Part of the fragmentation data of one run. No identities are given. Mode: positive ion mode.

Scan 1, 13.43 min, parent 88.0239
86.007[100], 78.001[57], 76.999[64]

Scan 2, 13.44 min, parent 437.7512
417.291[17], 404.787[17], 394.227[14], 391.950[13], 385.200[15],
383.893[11], 369.204[19], 368.864[11], 368.197[28], 367.194[100],
367.144[14], 292.935[13], 285.881[11], 257.950[11], 241.973[15],
230.938[13], 213.976[11], 210.971[13], 195.975[11], 192.956[14],
191.036[13], 163.011[19], 162.946[16], 154.939[16], 136.930[24],
121.103[17], 88.038[13], 81.071[15]

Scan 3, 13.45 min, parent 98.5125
97.010[34], 96.009[37], 95.010[13], 92.947[13], 89.962[6],
89.002[9], 88.004[28], 87.004[100], 86.007[10], 85.988[10],
83.996[10], 83.094[6], 82.978[6], 81.998[11], 77.997[46],
77.001[38]

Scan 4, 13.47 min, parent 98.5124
97.012[10], 96.998[7], 96.009[69], 90.946[3], 89.965[6],
88.005[22], 87.004[100], 86.006[14], 82.997[7], 78.998[4],
77.998[40]

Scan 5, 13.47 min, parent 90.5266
88.026[2], 88.005[6], 87.004[100], 82.997[4], 77.999[23]

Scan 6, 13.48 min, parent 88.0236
86.006[91], 78.001[100], 77.982[23], 77.003[37]

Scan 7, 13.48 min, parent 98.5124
97.010[22], 96.010[55], 95.011[14], 90.948[10], 88.998[6],
88.951[4], 87.004[100], 86.007[10], 83.085[5], 82.998[12],
79.001[8], 78.000[35], 77.001[4]

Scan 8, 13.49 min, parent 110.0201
110.019[4], 108.017[2], 100.013[3], 99.950[7], 99.014[33],
98.014[9], 97.010[5], 96.009[38], 95.013[2], 90.007[2],
89.007[2], 88.005[6], 87.005[100], 86.006[12], 82.998[9],
78.998[3], 77.999[26]

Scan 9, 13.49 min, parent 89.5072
87.005[100], 86.009[4], 77.999[22], 77.000[3]

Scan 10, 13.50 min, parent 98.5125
97.009[6], 96.010[68], 93.001[5], 90.948[2], 90.009[11],
89.901[3], 88.004[28], 87.005[100], 86.007[13], 82.997[9],
77.998[30]

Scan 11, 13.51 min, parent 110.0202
110.022[4], 108.021[3], 100.013[3], 99.948[7], 99.013[39],
98.016[12], 97.009[4], 96.010[18], 90.948[3], 90.009[5],
87.005[100], 86.007[8], 82.997[11], 77.999[25]

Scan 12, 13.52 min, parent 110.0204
110.020[4], 99.947[5], 99.014[39], 98.014[6], 97.012[3],
96.010[34], 95.013[4], 90.009[3], 88.006[3], 87.005[100],
86.007[6], 82.996[5], 77.999[29], 77.002[5]

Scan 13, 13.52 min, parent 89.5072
87.005[100], 86.007[9], 82.996[3], 77.999[24], 77.002[2]

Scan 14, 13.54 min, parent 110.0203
110.020[4], 100.013[2], 99.948[8], 99.013[44], 98.016[9],
97.005[2], 96.010[38], 90.948[3], 90.008[3], 88.006[4],
87.005[100], 86.007[10], 82.996[9], 77.999[34]

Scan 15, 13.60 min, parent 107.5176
104.016[37], 99.949[22], 95.083[21], 95.014[27], 94.896[28],
93.023[79], 88.024[26], 87.001[12], 86.005[100], 82.981[24],
82.000[37]

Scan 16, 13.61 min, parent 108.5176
105.015[3], 99.947[4], 96.009[23], 90.948[4], 87.004[100],
86.006[7], 82.997[5], 77.999[29], 77.002[3]

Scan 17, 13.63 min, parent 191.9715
191.972[100], 188.019[13], 187.000[10], 186.118[10], 180.978[12],
179.988[11], 173.964[23], 172.934[10], 171.993[10], 168.945[31],
167.969[14], 167.950[12], 156.022[12], 155.967[11], 152.959[14],
151.968[9], 150.937[44], 150.091[10], 147.980[9], 141.998[9],
135.046[12], 133.071[10], 131.930[18], 116.961[10], 115.960[9],
113.963[12], 113.912[13], 89.963[10]

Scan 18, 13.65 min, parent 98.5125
96.009[34], 90.987[3], 90.949[4], 90.008[3], 89.964[2],
88.007[5], 87.004[100], 86.006[3], 82.997[6], 79.000[3],
77.999[19]

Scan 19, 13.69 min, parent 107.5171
106.000[48], 97.943[38], 96.885[22], 95.015[78], 93.978[54],
87.004[95], 86.006[17], 77.002[100]

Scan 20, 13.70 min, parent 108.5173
99.948[8], 99.013[3], 97.953[4], 96.996[3], 96.009[22],
95.009[4], 87.004[100], 86.981[2], 86.006[9], 82.997[9],
77.999[35], 77.002[5]

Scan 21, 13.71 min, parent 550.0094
541.502[4], 538.500[16], 527.991[9], 527.488[20], 526.993[100],
525.992[5], 525.882[5], 519.489[3], 517.992[5], 501.794[3],
482.843[3], 481.274[3], 473.412[4], 469.999[4], 459.395[4],
407.140[4], 381.335[4], 345.822[3], 332.823[6], 316.820[3],
248.914[9], 164.985[3], 158.989[4], 156.985[3], 149.949[4],
133.969[9], 115.961[8], 74.934[5]

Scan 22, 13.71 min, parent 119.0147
119.015[33], 117.019[20], 113.966[21], 112.979[41], 110.977[12],
109.014[18], 108.017[100], 107.038[15], 103.956[15], 99.015[16],
98.033[22], 97.019[12], 94.945[10], 87.004[18], 85.009[16],
77.999[15]

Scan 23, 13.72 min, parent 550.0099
538.501[16], 536.997[6], 528.994[5], 527.991[9], 527.491[23],
526.993[100], 526.924[4], 526.498[9], 526.001[16], 517.739[4],
516.994[5], 477.727[6], 463.255[4], 463.052[4], 453.863[6],
450.857[4], 445.886[4], 444.344[5], 402.867[4], 397.196[4],
386.848[5], 386.322[5], 376.266[4], 348.865[4], 334.858[4],
321.928[6], 247.931[8], 115.960[17]

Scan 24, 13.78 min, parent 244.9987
234.016[14], 222.986[18], 221.981[52], 208.788[18], 205.992[15],
205.019[15], 203.976[18], 194.999[15], 193.983[19], 177.974[12],
175.978[100], 160.968[16], 159.963[25], 158.996[13], 158.977[14],
158.959[14], 156.976[25], 156.937[16], 155.982[24], 144.987[18],
142.960[15], 131.951[25], 127.933[13], 116.932[13], 115.966[15],
114.959[13], 98.970[13], 84.960[25]

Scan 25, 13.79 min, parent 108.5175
105.998[2], 105.038[3], 99.948[12], 98.936[2], 98.015[4],
96.010[32], 95.007[2], 88.999[2], 87.100[3], 87.005[100],
86.006[22], 82.997[11], 82.001[8], 77.999[55], 77.000[6]

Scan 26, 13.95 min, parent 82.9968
81.016[19], 79.020[33], 78.000[100]

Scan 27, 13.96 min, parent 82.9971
82.999[20], 78.000[100], 75.499[34]

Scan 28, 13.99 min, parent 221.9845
207.009[16], 203.978[15], 199.012[17], 196.001[13], 193.005[26],
183.019[12], 182.983[30], 180.998[13], 178.968[16], 178.124[15],
174.971[12], 164.998[13], 161.962[14], 160.964[19], 159.968[50],
158.979[18], 158.030[17], 156.977[12], 148.973[13], 141.958[100],
140.002[12], 139.972[18], 125.985[12], 123.053[12], 116.976[12],
113.963[31], 97.973[24], 95.973[25]

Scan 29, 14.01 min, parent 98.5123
97.008[5], 96.010[40], 95.011[8], 90.950[3], 90.000[3],
89.957[3], 87.004[100], 86.006[12], 82.997[8], 81.994[3],
77.997[8], 77.947[4], 77.001[4]

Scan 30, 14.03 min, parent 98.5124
97.001[5], 96.010[36], 90.949[11], 87.045[3], 87.005[100],
82.997[2], 77.999[19], 77.003[7]

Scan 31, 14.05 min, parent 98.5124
97.008[3], 96.011[28], 90.993[2], 90.950[2], 90.007[3],
88.002[3], 87.004[100], 85.996[2], 82.998[3], 77.999[24]

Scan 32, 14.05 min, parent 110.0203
105.016[3], 99.948[6], 99.014[31], 98.015[14], 96.010[29],
90.948[3], 90.009[2], 87.004[100], 86.007[5], 82.998[6],
77.999[28], 77.001[4]

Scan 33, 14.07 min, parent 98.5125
97.007[10], 96.011[46], 95.014[3], 91.080[2], 90.990[2],
90.946[8], 90.011[4], 89.003[3], 88.005[2], 87.005[100],
86.009[2], 84.002[2], 80.973[3], 77.999[26]

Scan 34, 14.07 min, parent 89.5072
88.006[2], 87.004[100], 86.006[11], 82.997[7], 77.999[24],
77.002[2]

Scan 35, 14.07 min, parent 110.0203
110.020[3], 99.947[5], 99.013[28], 98.015[15], 96.010[24],
90.008[3], 87.004[100], 86.007[7], 82.997[8], 77.999[24],
77.002[4]

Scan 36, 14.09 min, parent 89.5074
87.005[100], 86.008[13], 82.996[4], 77.999[21]

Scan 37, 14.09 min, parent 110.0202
99.948[8], 99.013[58], 98.015[10], 97.005[5], 96.010[35],
95.015[2], 90.990[2], 90.010[3], 88.005[6], 87.004[100],
86.008[5], 82.997[11], 77.999[32]

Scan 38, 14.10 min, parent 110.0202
110.018[2], 108.020[4], 105.016[5], 100.949[3], 100.015[7],
99.949[11], 99.013[32], 98.015[10], 96.010[21], 95.011[4],
90.948[3], 88.004[2], 87.005[100], 86.007[5], 82.997[9],
78.000[22]

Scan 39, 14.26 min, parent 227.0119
205.000[17], 203.997[22], 203.972[12], 202.997[16], 199.038[16],
191.009[15], 187.955[12], 186.946[12], 185.987[77], 185.912[14],
183.921[17], 162.997[33], 158.009[11], 157.989[54], 146.985[14],
145.972[19], 144.981[30], 143.960[24], 141.003[26], 140.002[56],
131.972[13], 130.961[15], 127.974[17], 125.988[19], 117.978[32],
113.963[70], 113.937[14], 98.975[100]

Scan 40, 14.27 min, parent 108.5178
105.012[8], 101.078[10], 100.024[5], 99.947[7], 99.061[5],
96.999[10], 96.010[9], 90.949[10], 87.005[100], 86.007[21],
85.955[11], 82.997[9], 78.000[34], 77.001[11]

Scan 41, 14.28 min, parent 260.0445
257.247[16], 239.042[18], 235.997[11], 218.997[11], 218.012[13],
216.007[13], 203.973[21], 200.981[15], 199.004[14], 198.003[25],
195.018[42], 189.985[12], 177.977[13], 177.009[63], 176.029[13],
175.985[36], 175.019[26], 167.975[12], 166.987[14], 158.997[100],
158.010[15], 157.972[35], 142.957[13], 133.979[12], 131.949[10],
116.986[22], 111.987[11], 98.974[44]

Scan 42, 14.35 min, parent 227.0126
204.015[28], 202.873[11], 198.124[13], 186.007[31], 185.988[22],
184.981[16], 177.017[14], 176.025[35], 167.974[13], 162.008[15],
158.991[14], 158.012[100], 157.990[11], 145.957[16], 144.990[21],
143.998[18], 143.960[45], 140.003[78], 131.976[11], 129.969[11],
125.989[21], 125.963[16], 117.974[18], 113.962[48], 111.114[14],
98.975[99], 90.947[11], 84.960[33]

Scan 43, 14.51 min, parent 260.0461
244.120[9], 232.008[9], 228.984[8], 223.019[11], 218.995[17],
198.995[15], 195.016[40], 194.985[14], 193.921[10], 177.978[9],
177.007[100], 176.972[11], 176.024[9], 176.003[8], 175.986[9],
175.020[8], 158.995[34], 155.998[11], 152.972[9], 147.960[17],
141.004[10], 140.112[10], 139.999[21], 139.978[9], 132.958[12],
116.986[32], 98.975[38], 97.100[11]

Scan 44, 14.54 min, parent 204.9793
194.995[18], 193.027[11], 183.008[20], 181.007[15], 178.109[15],
176.986[75], 168.056[11], 165.013[17], 163.019[37], 162.995[12],
161.980[12], 160.960[10], 159.012[12], 158.974[100], 157.964[11],
150.964[18], 149.967[12], 146.020[21], 146.000[11], 145.015[9],
142.955[19], 133.964[17], 133.008[12], 132.961[34], 131.948[12],
116.966[20], 107.088[16], 98.975[18]

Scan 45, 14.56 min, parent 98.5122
97.008[17], 96.009[29], 87.006[100]

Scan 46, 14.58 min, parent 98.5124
97.010[58], 96.008[35], 87.004[100]

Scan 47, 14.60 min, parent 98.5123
88.004[54], 87.001[100]

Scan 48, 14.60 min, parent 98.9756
98.976[100], 97.010[19], 96.010[5], 87.006[24], 83.998[13]

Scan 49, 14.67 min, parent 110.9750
110.978[24], 106.015[18], 98.976[23], 96.010[61], 88.004[100],
87.004[47], 77.998[29]

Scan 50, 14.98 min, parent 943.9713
941.998[66], 865.385[59], 827.842[66], 813.190[62], 803.346[41],
781.752[44], 765.319[100], 760.857[50], 662.271[100], 644.779[72],
611.323[59], 582.697[34], 577.258[56], 576.753[53], 509.662[62],
495.668[53], 477.188[100], 421.804[75], 419.444[59], 358.662[47],
346.360[66], 329.966[53], 318.918[38], 298.705[44], 110.147[66]

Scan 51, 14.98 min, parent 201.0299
195.033[6], 180.971[4], 179.983[6], 177.959[5], 177.006[20],
176.977[13], 175.984[22], 161.963[5], 159.974[5], 158.995[23],
158.010[5], 157.975[21], 157.950[4], 155.973[5], 143.987[6],
138.953[6], 135.003[7], 126.970[5], 118.964[7], 118.944[10],
116.985[27], 112.989[5], 102.997[4], 102.972[10], 100.944[10],
99.981[5], 98.976[100], 74.942[6]

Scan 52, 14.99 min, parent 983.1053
927.332[4], 923.005[40], 922.939[4], 922.233[4], 922.004[100],
846.719[4], 808.028[7], 800.533[4], 789.992[14], 780.789[4],
742.738[4], 736.564[4], 704.806[6], 688.762[5], 677.972[13],
675.986[4], 658.642[4], 655.975[3], 638.128[6], 610.571[4],
565.959[14], 547.324[4], 492.866[6], 475.423[9], 472.960[5],
454.933[4], 430.153[4], 194.950[6]

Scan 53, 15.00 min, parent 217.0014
215.085[8], 209.982[31], 193.978[6], 192.981[32], 191.972[79],
187.012[4], 177.007[7], 174.972[29], 173.989[20], 173.960[84],
168.981[5], 158.939[9], 155.974[54], 153.956[5], 150.970[38],
149.961[12], 142.953[25], 134.997[7], 133.962[8], 132.958[100],
128.924[4], 116.988[4], 114.948[7], 111.984[19], 100.946[16],
98.977[26], 92.973[7], 90.948[18]

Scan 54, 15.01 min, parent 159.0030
153.965[3], 153.006[5], 151.975[4], 151.954[4], 150.972[4],
142.951[3], 139.073[3], 136.950[5], 134.997[6], 134.966[5],
133.961[18], 132.959[16], 128.945[3], 126.968[8], 125.964[3],
116.987[24], 116.968[11], 114.950[3], 113.963[4], 112.987[8],
101.906[3], 101.018[3], 100.944[5], 99.978[7], 98.976[100],
97.969[6], 97.023[3], 74.933[4]

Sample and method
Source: Mus musculus
Acquired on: maXis
This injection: health: autism spectrum disorder model
Title: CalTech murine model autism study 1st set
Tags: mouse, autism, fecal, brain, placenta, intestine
